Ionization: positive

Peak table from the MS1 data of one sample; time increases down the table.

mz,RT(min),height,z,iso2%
549.518,17.55,4.8e1,-,-
508.485,17.55,3.1e1,-,-
653.570,17.55,2.3e1,-,-
527.538,17.55,2.0e1,-,-
421.351,17.55,1.5e1,-,-
304.983,17.55,1.4e1,-,-
571.606,17.55,1.2e1,-,-
700.655,17.55,4.7e1,-,-
561.518,17.55,4.3e1,-,-
525.526,17.55,3.1e1,-,-
573.502,17.55,3.1e1,-,-
112.089,17.55,2.7e1,-,-
609.514,17.55,1.7e1,-,-
553.548,17.56,3.6e1,-,-
744.717,17.56,3.0e1,-,-
399.317,17.56,3.0e1,-,-
708.707,17.57,4.2e1,-,-
597.606,17.57,4.0e1,-,-
548.518,17.58,5.3e1,-,-
758.722,17.58,3.3e1,-,-
732.730,17.58,3.2e1,-,-
547.500,17.58,3.0e1,-,-
664.481,17.58,2.0e1,-,-
438.397,17.58,1.1e1,-,-
628.570,17.59,5.0e1,-,-
102.130,17.59,4.4e1,-,-
534.513,17.59,3.9e1,-,-
445.323,17.59,3.7e1,-,-
655.604,17.59,3.2e1,-,-
572.528,17.59,2.5e1,-,-
441.317,17.59,1.9e1,-,-
124.090,17.59,1.4e1,-,-
694.678,17.60,4.7e1,-,-
641.582,17.60,3.9e1,-,-
406.339,17.60,3.4e1,-,-
385.295,17.60,3.0e1,-,-
740.701,17.60,2.7e1,-,-
747.709,17.60,2.5e1,-,-
135.002,17.60,1.3e1,-,-
696.681,17.61,4.6e1,-,-
